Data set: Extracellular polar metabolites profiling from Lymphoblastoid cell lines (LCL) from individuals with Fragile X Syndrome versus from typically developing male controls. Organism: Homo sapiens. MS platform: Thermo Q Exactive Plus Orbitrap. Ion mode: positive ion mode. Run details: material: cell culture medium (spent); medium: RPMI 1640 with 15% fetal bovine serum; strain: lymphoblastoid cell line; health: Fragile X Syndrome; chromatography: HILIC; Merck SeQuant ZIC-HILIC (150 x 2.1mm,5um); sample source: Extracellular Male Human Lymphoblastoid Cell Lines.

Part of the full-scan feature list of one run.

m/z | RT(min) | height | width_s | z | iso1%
105.105 | 10.12 | 3.8e5 | 6 | - | -
322.873 | 10.12 | 9.1e4 | 52 | - | -
267.062 | 10.12 | 6.5e4 | 19 | - | -
178.035 | 10.12 | 5.0e4 | 178 | - | -
358.233 | 10.14 | 5.9e4 | 52 | - | -
314.269 | 10.14 | 4.0e4 | 23 | - | -
136.112 | 10.14 | 3.5e4 | 9 | - | -
458.847 | 10.14 | 3.4e4 | 15 | - | -
291.129 | 10.16 | 2.7e5 | 13 | - | -
123.075 | 10.16 | 1.7e5 | 28 | - | -
317.132 | 10.16 | 7.7e4 | 19 | - | -
309.165 | 10.16 | 6.8e4 | 16 | - | -
315.889 | 10.16 | 6.5e4 | 57 | - | -
122.097 | 10.16 | 5.8e4 | 20 | - | -
161.096 | 10.16 | 4.9e4 | 108 | - | -
277.139 | 10.16 | 4.8e4 | 12 | - | -
108.056 | 10.16 | 4.8e4 | 52 | - | -
163.112 | 10.16 | 4.6e4 | 16 | - | -
142.142 | 10.16 | 4.0e4 | 67 | - | -
283.122 | 10.16 | 3.5e4 | 12 | - | -
215.158 | 10.16 | 3.2e4 | 12 | - | -
291.166 | 10.19 | 1.6e5 | 12 | - | -
139.098 | 10.19 | 8.0e4 | 30 | - | -
120.102 | 10.19 | 7.2e4 | 38 | - | -
232.118 | 10.19 | 6.8e4 | 32 | - | -
112.040 | 10.19 | 3.9e4 | 16 | - | -
178.107 | 10.19 | 3.7e4 | 16 | - | -
158.922 | 10.19 | 3.6e4 | 25 | - | -
258.110 | 10.19 | 2.7e4 | 12 | - | -
284.196 | 10.21 | 2.6e5 | 142 | - | -
300.891 | 10.21 | 1.3e5 | 48 | - | -
252.144 | 10.21 | 4.9e4 | 10 | - | -
300.983 | 10.21 | 4.9e4 | 23 | - | -
244.896 | 10.21 | 4.2e4 | 36 | - | -
382.865 | 10.24 | 1.5e5 | 55 | - | -
71.050 | 10.24 | 5.8e4 | 141 | - | -
160.152 | 10.24 | 4.2e4 | 50 | - | -
709.512 | 10.24 | 3.8e4 | 20 | - | -
126.076 | 10.24 | 3.2e4 | 22 | - | -
205.086 | 10.24 | 3.0e4 | 42 | - | -
912.730 | 10.26 | 9.0e4 | 12 | - | -
130.098 | 10.26 | 6.6e4 | 42 | - | -
113.103 | 10.26 | 4.6e4 | 61 | - | -
152.082 | 10.26 | 4.5e4 | 54 | - | -
109.101 | 10.26 | 4.0e4 | 17 | - | -
185.184 | 10.26 | 3.2e4 | 23 | - | -
117.066 | 10.26 | 3.1e4 | 39 | - | -
136.087 | 10.29 | 7.8e4 | 44 | - | -
89.073 | 10.29 | 4.3e4 | 13 | - | -
427.095 | 10.29 | 3.5e4 | 9 | - | -
155.081 | 10.29 | 3.4e4 | 10 | - | -
123.068 | 10.29 | 3.0e4 | 9 | - | -
316.887 | 10.29 | 2.8e4 | 10 | - | -
198.124 | 10.29 | 2.8e4 | 22 | - | -
188.110 | 10.31 | 3.4e4 | 9 | - | -
113.112 | 10.33 | 3.7e4 | 31 | - | -
299.085 | 10.33 | 3.6e4 | 7 | - | -
140.071 | 10.33 | 3.6e4 | 12 | - | -
150.027 | 10.33 | 2.9e4 | 9 | - | -
131.086 | 10.36 | 1.4e5 | 158 | - | -
339.264 | 10.36 | 9.1e4 | 81 | - | -
154.086 | 10.36 | 5.9e4 | 52 | - | -
163.098 | 10.36 | 5.6e4 | 45 | - | -
186.196 | 10.36 | 2.9e4 | 16 | - | -
277.103 | 10.38 | 1.8e5 | 10 | - | -
295.093 | 10.38 | 1.3e5 | 13 | - | -
464.128 | 10.38 | 7.3e4 | 15 | - | -
370.073 | 10.38 | 7.3e4 | 16 | - | -
99.100 | 10.38 | 4.6e4 | 52 | - | -
425.992 | 10.38 | 3.8e4 | 6 | - | -
81.058 | 10.38 | 3.3e4 | 23 | - | -
159.076 | 10.38 | 2.9e4 | 15 | - | -
442.146 | 10.41 | 2.7e5 | 12 | 1 | 22
201.984 | 10.41 | 1.2e5 | 19 | - | -
170.081 | 10.41 | 3.9e4 | 17 | - | -
487.204 | 10.43 | 6.3e4 | 13 | - | -
154.097 | 10.43 | 4.5e4 | 58 | - | -
124.938 | 10.43 | 4.5e4 | 38 | - | -
168.065 | 10.43 | 4.3e4 | 28 | - | -
167.118 | 10.43 | 3.1e4 | 19 | - | -
150.103 | 10.43 | 3.1e4 | 22 | - | -
340.883 | 10.46 | 4.0e4 | 26 | - | -
107.061 | 10.46 | 3.4e4 | 19 | - | -
182.085 | 10.46 | 3.0e4 | 20 | - | -
130.032 | 10.46 | 2.9e4 | 7 | - | -
130.123 | 10.48 | 1.9e5 | 25 | - | -
158.117 | 10.48 | 8.4e4 | 32 | - | -
197.128 | 10.48 | 4.5e4 | 31 | - | -
186.112 | 10.48 | 4.2e4 | 32 | - | -
137.082 | 10.48 | 4.2e4 | 57 | - | -
324.216 | 10.48 | 4.0e4 | 67 | - | -
202.107 | 10.48 | 3.9e4 | 17 | - | -
245.947 | 10.48 | 3.5e4 | 12 | - | -
123.092 | 10.48 | 3.5e4 | 63 | - | -
105.113 | 10.48 | 3.1e4 | 15 | - | -
127.098 | 10.48 | 2.9e4 | 13 | - | -
166.064 | 10.48 | 2.5e4 | 12 | - | -
203.006 | 10.50 | 1.1e5 | 55 | - | -
186.912 | 10.50 | 6.7e4 | 35 | - | -
86.084 | 10.50 | 3.7e4 | 66 | - | -
759.220 | 10.50 | 3.1e4 | 90 | - | -
129.139 | 10.53 | 1.0e5 | 17 | - | -
138.066 | 10.53 | 5.1e4 | 80 | - | -
83.086 | 10.53 | 4.6e4 | 167 | - | -
150.055 | 10.53 | 4.2e4 | 51 | - | -
337.871 | 10.53 | 3.8e4 | 29 | - | -
303.920 | 10.53 | 3.5e4 | 12 | - | -
221.149 | 10.53 | 3.5e4 | 9 | - | -
188.129 | 10.53 | 3.2e4 | 54 | - | -
117.110 | 10.53 | 3.1e4 | 15 | - | -
130.164 | 10.53 | 2.7e4 | 18 | - | -
179.118 | 10.55 | 7.7e4 | 42 | - | -
285.200 | 10.55 | 4.9e4 | 54 | - | -
258.939 | 10.55 | 4.5e4 | 32 | - | -
192.050 | 10.55 | 4.4e4 | 12 | - | -
216.878 | 10.55 | 3.3e4 | 19 | - | -
300.983 | 10.55 | 3.0e4 | 12 | - | -
192.138 | 10.55 | 2.9e4 | 17 | - | -
164.930 | 10.58 | 3.5e5 | 38 | - | -
220.925 | 10.58 | 1.0e5 | 36 | - | -
162.076 | 10.58 | 5.5e4 | 26 | - | -
146.117 | 10.58 | 4.4e4 | 36 | - | -
689.209 | 10.58 | 3.6e4 | 13 | - | -
252.144 | 10.58 | 3.4e4 | 50 | - | -
155.047 | 10.58 | 3.3e4 | 9 | - | -
242.907 | 10.58 | 3.2e4 | 15 | - | -
195.113 | 10.58 | 3.1e4 | 10 | - | -
276.155 | 10.58 | 3.1e4 | 9 | - | -
117.139 | 10.58 | 3.0e4 | 15 | - | -
304.161 | 10.60 | 3.4e5 | 13 | 1 | 11
73.077 | 10.60 | 1.7e5 | 34 | - | -
140.082 | 10.60 | 1.5e5 | 47 | - | -
76.076 | 10.60 | 1.1e5 | 39 | - | -
172.108 | 10.60 | 6.0e4 | 15 | - | -
175.119 | 10.60 | 5.7e4 | 41 | - | -
203.158 | 10.60 | 5.1e4 | 12 | - | -
201.972 | 10.60 | 4.7e4 | 39 | - | -
180.138 | 10.60 | 4.1e4 | 48 | - | -
258.156 | 10.60 | 2.9e4 | 10 | - | -
181.014 | 10.60 | 2.6e4 | 19 | - | -
203.140 | 10.63 | 7.4e4 | 12 | - | -
146.092 | 10.63 | 4.4e4 | 70 | - | -
174.149 | 10.63 | 3.7e4 | 31 | - | -
155.081 | 10.63 | 3.4e4 | 25 | - | -
178.107 | 10.63 | 3.2e4 | 25 | - | -
133.061 | 10.63 | 2.6e4 | 15 | - | -
128.954 | 10.65 | 2.8e5 | 29 | - | -
124.041 | 10.65 | 7.0e4 | 39 | - | -
284.888 | 10.65 | 6.1e4 | 29 | - | -
144.927 | 10.65 | 5.5e4 | 39 | - | -
148.087 | 10.65 | 4.0e4 | 35 | - | -
110.097 | 10.65 | 2.7e4 | 51 | - | -
204.147 | 10.67 | 1.4e5 | 13 | - | -
403.425 | 10.67 | 9.5e4 | 12 | - | -
158.081 | 10.67 | 3.1e4 | 7 | - | -
126.103 | 10.67 | 2.9e4 | 15 | - | -
181.097 | 10.67 | 2.9e4 | 10 | - | -
150.112 | 10.67 | 2.6e4 | 15 | - | -
141.122 | 10.67 | 2.6e4 | 20 | - | -
262.897 | 10.70 | 6.6e4 | 7 | - | -
127.123 | 10.70 | 5.9e4 | 57 | - | -
242.642 | 10.70 | 3.5e4 | 12 | - | -
153.066 | 10.70 | 3.4e4 | 23 | - | -
502.315 | 10.70 | 2.9e4 | 25 | - | -
158.129 | 10.72 | 2.6e5 | 15 | - | -
284.879 | 10.72 | 4.9e4 | 7 | - | -
88.087 | 10.72 | 3.9e4 | 10 | - | -
178.086 | 10.72 | 3.7e4 | 32 | - | -
149.071 | 10.72 | 3.3e4 | 51 | - | -
709.512 | 10.72 | 2.9e4 | 42 | - | -
247.140 | 10.75 | 5.3e4 | 16 | - | -
212.212 | 10.75 | 4.7e4 | 82 | - | -
709.932 | 10.75 | 4.2e4 | 12 | - | -
183.965 | 10.77 | 4.4e4 | 31 | - | -
388.180 | 10.77 | 3.6e4 | 19 | - | -
301.937 | 10.77 | 2.5e4 | 17 | - | -
174.131 | 10.77 | 2.3e4 | 13 | - | -
262.888 | 10.80 | 1.9e5 | 25 | - | -
285.963 | 10.80 | 1.9e5 | 22 | - | -
223.119 | 10.80 | 1.7e5 | 39 | - | -
212.104 | 10.80 | 5.1e4 | 15 | - | -
382.836 | 10.80 | 4.8e4 | 20 | - | -
267.062 | 10.80 | 3.9e4 | 15 | - | -
215.094 | 10.80 | 3.4e4 | 25 | - | -
279.969 | 10.80 | 3.1e4 | 16 | - | -
136.112 | 10.80 | 2.8e4 | 12 | - | -
267.173 | 10.82 | 2.3e5 | 99 | - | -
405.912 | 10.82 | 1.0e5 | 19 | - | -
572.014 | 10.82 | 9.0e4 | 16 | - | -
212.084 | 10.82 | 6.3e4 | 23 | - | -
213.094 | 10.82 | 4.7e4 | 23 | - | -
309.111 | 10.82 | 3.4e4 | 12 | - | -
215.157 | 10.82 | 2.8e4 | 22 | - | -
202.107 | 10.82 | 2.8e4 | 38 | - | -
177.102 | 10.82 | 2.5e4 | 23 | - | -
166.014 | 10.84 | 3.5e5 | 22 | - | -
168.069 | 10.84 | 1.9e5 | 61 | - | -
548.938 | 10.84 | 6.2e4 | 19 | - | -
237.945 | 10.84 | 4.6e4 | 19 | - | -
210.079 | 10.84 | 4.4e4 | 13 | - | -
